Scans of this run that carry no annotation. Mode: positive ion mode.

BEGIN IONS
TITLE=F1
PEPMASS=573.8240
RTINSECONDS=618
100.079 56
121.063 39
175.135 34
303.245 66
318.678 42
327.188 50
341.093 34
360.931 47
371.149 50
371.166 58
389.272 100
417.286 45
419.250 81
421.070 42
428.198 34
486.249 35
503.340 39
529.249 44
529.266 40
533.280 37
554.260 40
560.930 37
END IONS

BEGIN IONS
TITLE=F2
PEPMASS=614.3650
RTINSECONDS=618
126.053 32
144.070 93
147.080 29
148.085 41
175.136 38
188.100 29
210.092 33
221.132 31
267.117 38
299.163 39
330.346 32
370.271 45
418.165 49
438.154 38
441.265 100
451.236 36
451.768 38
482.186 28
488.335 32
555.279 39
587.290 39
603.675 30
END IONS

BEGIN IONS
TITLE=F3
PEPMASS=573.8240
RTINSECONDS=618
124.080 48
140.960 30
145.105 36
170.093 35
177.113 100
187.117 51
209.111 37
221.161 30
259.125 58
290.246 31
297.258 59
311.281 37
361.228 41
372.167 31
381.194 62
386.122 36
486.987 53
488.570 37
492.093 57
527.390 31
532.266 41
534.228 42
END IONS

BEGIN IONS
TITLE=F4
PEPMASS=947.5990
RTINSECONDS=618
297.162 1
348.187 1
564.311 4
568.759 3
728.377 2
771.441 1
784.378 1
785.460 1
788.823 1
798.020 2
801.359 2
818.462 2
823.693 1
844.233 2
859.961 2
865.323 1
872.718 1
889.252 1
928.939 4
932.569 2
936.469 2
947.586 100
END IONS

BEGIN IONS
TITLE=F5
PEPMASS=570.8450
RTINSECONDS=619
89.060 35
139.077 52
144.084 46
147.096 33
166.088 45
177.118 48
188.107 56
204.103 32
302.039 31
330.135 39
334.077 28
371.161 100
371.171 31
400.177 37
449.088 28
465.379 27
474.043 26
487.247 37
530.247 26
530.317 69
535.314 38
561.865 50
END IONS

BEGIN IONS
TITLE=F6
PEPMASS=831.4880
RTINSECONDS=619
117.089 8
117.098 10
159.142 6
175.127 11
175.140 3
213.107 6
227.204 5
233.175 4
371.165 5
407.308 5
407.793 4
717.874 3
750.138 4
768.800 4
779.473 3
785.484 5
786.327 5
787.162 5
790.246 3
791.263 9
825.254 3
831.487 100
END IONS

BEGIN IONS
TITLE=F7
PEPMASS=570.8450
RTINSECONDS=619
85.100 33
108.062 36
116.106 33
117.967 31
166.088 61
240.166 35
247.208 73
269.139 36
291.233 81
319.219 59
334.236 46
340.213 34
346.205 100
363.188 47
441.230 33
449.063 33
457.276 46
487.224 48
487.248 73
497.839 33
529.321 45
554.407 89
END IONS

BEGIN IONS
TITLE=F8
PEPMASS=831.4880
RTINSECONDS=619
59.048 24
117.092 21
175.132 30
233.176 14
233.187 8
281.047 9
333.222 8
364.166 7
407.310 7
482.206 9
532.234 7
542.605 7
569.292 8
683.452 14
686.829 8
707.963 9
744.841 7
783.291 7
795.351 17
797.933 6
831.476 62
831.498 100
END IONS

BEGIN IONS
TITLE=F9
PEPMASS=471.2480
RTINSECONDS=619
117.088 5
133.085 14
140.106 5
149.022 6
157.070 7
164.108 6
165.096 5
201.124 6
211.118 8
245.205 6
315.150 10
349.113 6
349.169 100
371.175 12
384.854 8
390.203 8
391.321 16
413.305 6
426.220 6
426.327 6
431.168 6
454.312 5
END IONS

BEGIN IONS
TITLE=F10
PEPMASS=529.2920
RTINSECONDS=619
122.073 9
243.024 6
253.141 8
304.010 10
315.159 5
325.140 8
361.194 7
365.143 42
365.158 48
366.151 24
368.291 6
439.243 8
445.278 5
451.245 6
453.791 5
472.326 6
477.761 15
487.225 9
488.234 100
488.247 48
489.228 31
489.247 36
END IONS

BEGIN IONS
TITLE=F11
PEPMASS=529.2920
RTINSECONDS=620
105.077 18
124.082 7
133.074 7
134.073 6
135.119 8
210.086 6
244.191 9
275.030 7
365.143 82
366.134 7
366.156 6
375.196 7
402.244 9
403.005 7
419.268 9
448.227 10
448.819 8
469.248 6
488.231 100
489.231 82
505.035 6
511.294 6
END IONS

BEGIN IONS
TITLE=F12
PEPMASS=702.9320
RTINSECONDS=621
85.108 33
184.070 28
282.287 13
372.157 12
424.319 14
464.140 18
469.024 17
469.271 16
480.236 13
487.228 34
511.263 12
558.074 21
563.510 100
579.388 12
597.106 15
615.894 19
659.915 12
663.387 14
674.874 56
675.398 22
680.407 24
685.493 20
END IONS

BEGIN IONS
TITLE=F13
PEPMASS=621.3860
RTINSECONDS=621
104.106 16
133.060 11
147.110 11
147.118 10
353.121 9
382.070 13
396.249 9
404.169 9
419.832 11
427.208 15
437.215 11
446.889 9
460.090 9
472.509 11
475.253 19
476.984 11
477.260 14
562.477 8
564.256 9
599.390 27
604.377 9
621.392 100
END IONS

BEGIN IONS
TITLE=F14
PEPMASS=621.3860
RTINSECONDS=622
101.058 47
250.180 63
270.043 53
277.194 47
283.098 47
298.897 71
326.172 53
327.122 63
335.147 55
344.193 66
349.143 47
373.167 50
377.227 53
415.757 63
434.269 100
480.575 95
485.871 90
517.941 61
518.285 53
585.519 66
586.402 79
604.177 53
END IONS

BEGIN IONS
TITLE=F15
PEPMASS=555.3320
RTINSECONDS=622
143.088 89
153.091 35
173.161 54
246.142 40
295.171 49
295.186 71
308.118 37
308.194 46
334.173 40
337.043 52
367.240 98
371.230 48
381.202 100
390.235 54
390.471 57
416.676 43
483.268 35
493.412 37
509.273 46
511.235 37
519.284 37
539.258 40
END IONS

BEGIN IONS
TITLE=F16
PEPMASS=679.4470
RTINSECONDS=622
133.084 38
177.117 85
206.116 40
208.134 36
248.220 81
255.167 100
261.201 69
274.841 74
291.236 38
292.234 97
369.143 36
385.303 41
396.182 52
397.731 50
405.233 36
415.952 57
433.450 38
595.270 38
639.305 45
644.362 98
645.122 38
661.083 47
END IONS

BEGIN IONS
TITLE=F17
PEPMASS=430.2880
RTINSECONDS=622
90.969 10
149.020 16
175.098 16
189.039 9
193.123 8
193.162 9
208.069 9
212.106 18
228.129 9
253.845 8
280.106 10
288.262 9
301.076 9
312.303 9
364.680 8
372.176 8
389.188 9
389.205 25
389.993 8
390.191 8
415.034 12
430.292 100
END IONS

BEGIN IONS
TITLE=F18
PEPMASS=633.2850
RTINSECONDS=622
89.063 7
133.087 20
144.075 6
149.093 6
164.107 9
209.105 7
279.116 6
290.939 9
291.231 11
371.180 10
394.239 8
491.287 8
494.913 8
497.282 11
504.816 7
529.385 9
529.790 33
560.178 6
577.273 8
617.422 14
628.388 6
633.288 100
END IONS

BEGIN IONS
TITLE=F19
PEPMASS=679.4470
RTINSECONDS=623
131.077 34
133.080 31
134.095 28
215.073 26
265.155 27
299.180 43
361.200 17
366.196 21
419.234 18
435.096 29
460.159 20
507.377 19
557.839 21
560.546 16
591.464 21
595.312 25
621.348 18
622.622 17
642.758 21
648.057 26
672.421 21
679.450 100
END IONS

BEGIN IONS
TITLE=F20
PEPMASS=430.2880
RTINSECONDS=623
57.077 68
100.111 49
120.998 70
121.100 43
139.113 49
160.071 43
162.087 49
181.113 43
185.091 45
211.025 43
217.095 100
257.135 96
259.166 43
261.127 98
286.089 43
316.167 62
328.169 87
329.191 45
371.196 45
389.184 45
390.212 91
430.287 85
END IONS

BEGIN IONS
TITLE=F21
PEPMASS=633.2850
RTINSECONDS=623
89.055 63
133.087 61
133.093 86
147.078 63
177.110 43
177.120 66
210.121 61
233.075 49
261.052 73
291.224 63
291.236 43
306.862 61
335.266 70
338.884 40
343.209 37
365.168 43
427.057 39
488.338 39
529.273 85
536.349 70
593.382 46
616.326 100
END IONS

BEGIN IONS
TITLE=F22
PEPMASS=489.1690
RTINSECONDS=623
69.067 18
139.003 22
211.100 17
221.185 25
237.156 16
243.061 16
252.963 16
264.980 51
266.997 30
293.231 16
299.096 24
327.262 98
365.137 19
366.148 26
367.151 20
407.096 49
407.143 100
407.194 16
407.927 33
409.126 26
449.207 42
449.277 19
END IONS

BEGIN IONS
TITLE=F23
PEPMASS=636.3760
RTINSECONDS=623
133.081 39
133.087 98
184.081 34
219.069 78
246.148 34
277.219 100
285.137 34
287.988 37
304.093 41
321.242 34
382.217 32
395.167 34
432.327 32
437.225 32
462.322 36
524.274 47
531.694 63
538.320 36
596.315 34
607.348 76
618.349 66
620.356 36
END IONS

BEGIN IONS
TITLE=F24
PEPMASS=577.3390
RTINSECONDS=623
143.071 43
194.104 46
239.170 63
251.141 50
279.177 76
304.235 57
330.280 63
337.041 54
342.210 48
369.935 46
399.319 46
427.158 59
435.124 54
443.256 59
467.148 46
495.105 61
529.274 57
531.402 46
532.358 100
560.319 46
561.158 98
577.334 91
END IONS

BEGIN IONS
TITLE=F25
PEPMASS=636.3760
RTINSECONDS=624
89.060 41
106.980 41
147.121 49
159.071 43
226.168 53
261.112 47
277.214 78
293.248 53
302.173 43
307.194 100
339.246 61
368.335 45
425.804 43
427.198 43
447.203 51
498.011 65
537.235 45
545.332 73
545.853 51
595.352 43
596.365 59
611.278 88
END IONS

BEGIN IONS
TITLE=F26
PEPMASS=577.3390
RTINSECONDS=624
89.056 54
119.083 54
133.087 95
147.065 100
195.147 62
232.101 100
278.104 57
333.171 54
338.334 73
341.097 57
402.214 65
424.235 68
466.731 73
490.232 62
491.294 54
495.110 78
495.218 54
500.114 54
537.101 57
537.350 68
542.386 76
548.346 57
END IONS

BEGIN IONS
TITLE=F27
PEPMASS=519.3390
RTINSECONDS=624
83.082 31
135.049 32
138.132 43
173.091 26
200.144 27
202.074 26
209.104 35
222.987 53
256.998 31
345.028 32
365.404 35
382.303 39
395.183 56
409.191 36
419.186 30
419.246 28
479.262 27
479.321 72
498.271 30
501.366 84
502.360 61
519.338 100
END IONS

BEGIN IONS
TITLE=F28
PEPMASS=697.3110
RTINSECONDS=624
110.066 13
140.099 6
188.107 6
208.915 6
278.151 6
278.249 6
337.130 9
348.171 7
366.091 6
387.352 10
395.195 7
411.129 7
439.170 7
447.277 5
450.237 6
503.323 8
517.413 6
529.668 9
652.207 9
657.288 8
662.399 6
697.317 100
END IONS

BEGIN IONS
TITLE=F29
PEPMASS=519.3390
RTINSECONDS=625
89.061 29
158.974 37
161.128 29
168.944 35
179.083 29
191.078 29
199.112 41
204.154 66
214.122 49
227.134 29
244.080 40
273.116 100
285.149 29
319.157 34
325.138 31
396.933 38
397.133 59
398.107 34
475.261 37
479.309 32
501.370 31
502.323 47
END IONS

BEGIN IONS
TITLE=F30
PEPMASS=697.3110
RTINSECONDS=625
158.004 6
249.187 5
297.236 5
321.141 5
349.163 5
364.841 20
395.179 5
395.195 7
483.797 6
512.696 8
525.400 6
548.306 5
567.260 10
574.905 7
594.182 5
599.736 8
613.255 5
635.103 15
665.390 6
673.920 10
679.415 7
697.318 100
END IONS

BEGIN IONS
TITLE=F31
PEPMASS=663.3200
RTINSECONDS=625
166.086 13
167.084 12
170.106 16
209.125 12
210.146 17
265.025 17
271.178 12
292.230 13
294.249 16
334.214 16
335.154 13
360.216 16
377.013 24
397.099 32
477.984 16
485.520 15
504.815 13
504.845 13
523.484 13
591.995 16
634.374 100
650.575 24
END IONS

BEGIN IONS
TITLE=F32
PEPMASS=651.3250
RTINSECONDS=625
113.065 14
153.133 10
209.191 10
238.113 11
305.876 7
321.248 9
341.142 8
351.108 8
397.184 10
501.781 7
511.384 49
511.402 98
511.430 22
543.151 12
551.167 7
560.824 9
570.304 7
573.961 8
604.430 8
606.339 7
607.234 8
651.332 100
END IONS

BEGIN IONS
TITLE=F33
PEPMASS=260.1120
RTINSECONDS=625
97.103 13
105.062 16
115.053 18
119.085 14
123.045 14
140.986 12
158.963 16
161.065 24
192.138 21
217.092 12
219.061 17
219.082 14
220.095 25
245.121 100
246.181 17
END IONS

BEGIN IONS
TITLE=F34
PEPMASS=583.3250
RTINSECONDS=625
97.103 46
165.082 38
183.069 42
214.154 28
321.147 26
395.186 33
395.207 100
396.177 33
399.301 26
419.774 49
452.224 32
461.178 26
466.966 51
469.227 26
479.265 32
490.808 28
499.334 28
506.764 48
524.309 30
534.355 43
537.370 52
543.260 33
END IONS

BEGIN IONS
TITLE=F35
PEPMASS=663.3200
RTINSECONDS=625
89.065 13
105.077 9
147.117 8
161.063 6
165.095 5
279.206 7
380.208 7
389.228 6
400.161 6
408.105 14
427.215 5
433.192 6
448.249 7
475.141 5
493.116 10
493.294 7
523.391 7
543.403 7
578.409 6
606.287 5
645.361 8
663.323 100
END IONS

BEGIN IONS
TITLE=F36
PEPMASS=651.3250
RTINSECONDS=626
95.086 5
105.061 5
121.065 9
175.134 6
199.141 5
227.092 5
371.164 4
394.221 12
395.179 4
427.267 6
431.471 8
450.177 8
486.526 5
488.293 4
511.374 8
511.400 100
528.084 6
538.833 4
546.949 5
592.782 4
615.269 5
633.409 9
END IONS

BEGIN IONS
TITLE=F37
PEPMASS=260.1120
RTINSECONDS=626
91.059 32
92.049 31
105.003 39
121.107 32
135.028 32
136.925 31
141.017 48
177.094 34
199.097 34
205.103 70
216.088 51
217.111 41
218.113 41
225.157 36
230.115 37
232.120 39
232.131 41
233.124 31
245.113 100
245.131 68
END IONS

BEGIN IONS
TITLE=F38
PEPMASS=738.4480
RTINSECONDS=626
101.103 91
162.114 55
179.075 72
312.109 43
353.233 85
356.185 60
365.185 51
439.124 85
440.331 85
482.930 45
523.676 49
537.001 51
537.280 51
543.407 94
564.293 45
568.285 100
606.425 51
659.299 45
679.593 100
698.413 45
709.962 91
730.037 47
END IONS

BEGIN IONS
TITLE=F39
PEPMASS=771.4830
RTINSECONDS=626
103.042 7
115.075 5
166.124 5
207.213 4
224.171 4
261.225 5
395.191 6
411.169 5
435.157 5
442.209 4
523.948 6
540.888 5
551.340 5
565.738 8
589.199 6
594.851 6
658.024 6
695.226 5
738.479 6
757.032 6
769.469 5
771.492 100
END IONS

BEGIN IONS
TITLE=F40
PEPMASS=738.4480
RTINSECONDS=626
161.121 23
207.111 30
234.163 74
239.269 25
296.143 23
382.047 100
393.180 19
420.782 45
508.178 38
539.162 34
546.948 21
579.382 32
580.130 22
581.096 20
598.780 20
659.455 20
677.446 23
686.331 28
697.098 20
710.692 31
716.812 23
735.864 34
END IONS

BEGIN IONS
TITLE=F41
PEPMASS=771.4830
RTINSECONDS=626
117.090 3
133.096 11
184.079 4
220.137 7
346.168 4
366.174 4
396.171 3
396.182 4
408.192 4
416.179 3
441.863 5
446.246 4
517.701 5
527.351 4
531.419 4
588.782 3
593.239 4
650.449 6
657.010 5
657.152 4
760.760 3
771.483 100
END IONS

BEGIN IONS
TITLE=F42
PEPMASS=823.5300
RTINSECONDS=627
107.088 7
177.057 7
182.125 6
296.173 6
319.236 6
395.191 13
425.223 6
464.242 6
470.040 6
476.467 6
551.277 6
552.369 6
567.230 7
582.670 8
619.077 9
637.364 7
745.375 6
783.333 6
784.058 7
789.406 7
806.461 6
823.531 100
END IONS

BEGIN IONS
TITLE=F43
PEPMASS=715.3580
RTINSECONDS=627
133.086 4
151.100 7
161.121 13
255.244 5
331.203 4
341.098 6
343.143 18
363.197 12
395.185 7
427.221 4
497.309 6
568.970 10
575.506 5
576.352 4
603.813 5
607.316 4
620.910 8
622.347 4
626.707 5
651.416 5
700.745 6
715.367 100
END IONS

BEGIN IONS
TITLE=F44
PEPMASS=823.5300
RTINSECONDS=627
158.090 5
187.115 5
224.122 5
412.143 5
454.270 5
537.245 5
625.328 8
630.372 5
639.359 9
655.142 4
656.320 4
667.823 5
689.322 7
701.425 6
712.473 4
725.344 5
767.387 4
770.553 4
783.268 5
812.657 6
815.950 5
823.531 100
END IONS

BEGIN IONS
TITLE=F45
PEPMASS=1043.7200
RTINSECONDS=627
441.185 41
630.187 41
642.842 59
753.902 45
759.869 45
769.359 70
780.972 41
823.126 48
837.739 55
856.033 100
882.490 41
891.136 43
919.742 52
921.971 66
1002.995 48
1003.440 43
1012.335 50
1026.931 57
1036.580 41
END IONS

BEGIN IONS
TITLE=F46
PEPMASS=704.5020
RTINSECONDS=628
133.080 4
149.022 5
301.091 5
302.079 4
319.340 5
350.217 4
426.196 5
427.175 5
510.256 7
518.252 5
563.506 100
563.549 5
564.496 21
584.621 5
605.949 5
611.373 9
637.866 11
649.311 5
664.018 5
687.487 4
END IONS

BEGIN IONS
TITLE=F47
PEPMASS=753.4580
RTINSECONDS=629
225.004 43
319.286 57
400.294 75
403.819 37
437.975 66
442.286 38
446.193 38
457.206 53
474.287 60
477.066 85
538.860 35
548.929 53
549.321 46
609.320 51
616.604 34
619.390 46
621.312 53
630.208 43
664.737 37
695.397 59
701.192 100
749.991 57
END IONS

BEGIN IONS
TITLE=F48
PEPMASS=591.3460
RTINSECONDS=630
101.069 26
116.086 27
181.121 30
242.942 37
282.130 49
291.154 31
293.215 41
305.249 97
332.178 31
344.795 30
387.123 30
456.788 52
466.212 30
482.275 35
502.981 50
506.924 42
516.293 86
529.324 36
533.266 31
551.147 29
569.342 32
591.347 100
END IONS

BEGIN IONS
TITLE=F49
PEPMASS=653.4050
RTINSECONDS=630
81.033 5
191.045 5
200.139 6
255.160 12
291.119 4
388.958 8
395.195 5
402.309 5
509.188 6
511.387 9
511.408 15
512.388 26
512.406 100
513.401 29
527.320 5
532.083 6
537.210 5
569.374 5
613.246 7
618.903 4
625.284 4
644.883 8
END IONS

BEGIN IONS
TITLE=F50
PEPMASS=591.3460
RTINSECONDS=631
69.068 35
103.081 28
177.124 35
193.136 39
221.080 28
301.023 34
335.153 31
434.367 29
505.724 34
519.675 34
531.277 34
533.243 32
534.272 45
545.282 36
546.212 29
557.358 34
564.324 46
568.312 31
573.370 73
574.514 29
585.423 29
591.341 100
END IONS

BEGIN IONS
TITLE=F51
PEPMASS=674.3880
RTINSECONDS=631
173.074 10
206.117 10
208.113 13
218.833 14
387.135 11
391.167 19
415.226 12
432.350 11
477.247 9
511.388 10
517.281 10
522.957 15
533.383 39
534.395 10
551.404 10
575.207 12
584.352 12
631.356 100
631.373 44
632.350 25
651.424 16
652.392 13
END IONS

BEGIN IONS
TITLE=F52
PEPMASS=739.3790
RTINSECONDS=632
224.102 26
257.226 33
374.271 31
392.219 59
411.195 24
467.157 31
507.364 26
523.371 26
531.264 26
544.199 28
572.730 100
583.213 36
588.717 26
599.257 26
618.190 27
639.154 32
640.825 32
647.465 27
674.399 26
709.951 32
721.386 27
723.399 37
END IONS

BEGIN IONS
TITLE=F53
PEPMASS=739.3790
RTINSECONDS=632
137.082 7
194.064 6
208.123 6
210.840 6
242.208 7
303.974 9
393.969 6
395.080 8
419.247 10
425.262 6
426.207 7
442.029 6
548.746 7
571.514 8
577.042 7
598.480 6
614.237 9
679.059 9
708.392 9
721.366 7
739.375 100
END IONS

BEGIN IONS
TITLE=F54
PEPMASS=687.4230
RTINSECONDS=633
175.095 14
198.971 18
206.134 17
221.143 17
236.045 14
242.856 20
267.171 14
331.234 15
362.185 14
369.221 16
408.169 14
408.195 17
440.004 26
455.244 15
583.343 25
603.067 16
626.395 15
629.469 25
631.067 16
660.385 14
669.356 19
687.418 100
END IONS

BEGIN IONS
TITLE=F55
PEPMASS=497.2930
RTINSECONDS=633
90.977 45
96.993 57
141.091 43
187.109 50
240.100 59
240.114 100
258.152 45
259.124 50
281.243 70
282.185 45
306.218 55
309.168 43
326.138 48
362.945 50
374.203 75
412.105 48
416.366 45
427.209 84
427.240 73
451.067 45
451.271 98
459.333 70
END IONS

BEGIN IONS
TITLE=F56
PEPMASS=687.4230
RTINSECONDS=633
101.062 22
133.084 43
177.112 100
204.076 49
301.278 30
307.049 33
355.063 23
369.084 23
415.246 26
437.095 29
445.142 35
466.372 23
475.136 28
490.304 28
593.763 23
604.057 29
609.501 33
616.413 48
632.897 35
646.417 29
669.251 27
670.325 23
END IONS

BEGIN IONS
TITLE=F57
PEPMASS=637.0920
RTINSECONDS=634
115.079 64
184.076 47
185.082 44
191.124 71
223.139 62
275.091 44
301.051 58
365.185 56
421.247 67
437.204 47
442.367 84
450.318 51
475.269 44
477.339 51
482.196 44
540.161 62
581.373 100
593.371 62
598.226 47
598.361 73
619.104 47
628.856 47
END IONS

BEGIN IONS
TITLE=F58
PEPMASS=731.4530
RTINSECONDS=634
161.117 42
169.195 43
213.227 35
251.202 45
370.190 57
440.203 35
470.250 46
515.062 38
542.733 51
564.951 46
567.650 58
580.271 54
591.512 51
603.065 54
627.486 49
649.695 35
661.432 37
690.944 45
695.334 100
695.570 57
715.532 43
721.423 35
END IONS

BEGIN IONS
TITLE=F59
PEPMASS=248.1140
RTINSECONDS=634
91.056 37
112.973 37
123.028 61
124.083 100
125.092 74
127.059 48
128.069 63
129.067 44
130.064 50
132.994 96
136.921 63
141.084 52
143.088 39
150.139 41
156.073 39
156.084 39
157.082 46
166.098 48
170.096 85
179.088 39
207.029 39
234.148 50
END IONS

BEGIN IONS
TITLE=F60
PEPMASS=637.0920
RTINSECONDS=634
101.058 37
175.128 35
211.076 47
232.126 39
295.111 59
295.214 39
353.184 88
365.090 51
379.216 47
421.224 45
434.821 51
441.222 37
451.290 39
499.457 55
510.750 47
555.208 49
558.455 39
562.241 49
595.697 84
596.278 37
599.370 39
619.088 100
END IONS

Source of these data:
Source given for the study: cover crops
Study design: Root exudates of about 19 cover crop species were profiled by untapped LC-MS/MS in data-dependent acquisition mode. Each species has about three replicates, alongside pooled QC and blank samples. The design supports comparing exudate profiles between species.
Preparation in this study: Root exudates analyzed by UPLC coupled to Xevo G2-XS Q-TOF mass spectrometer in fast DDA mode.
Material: root exudate
Dataset: CoverCrop RootExudates LCMS/MS DDA
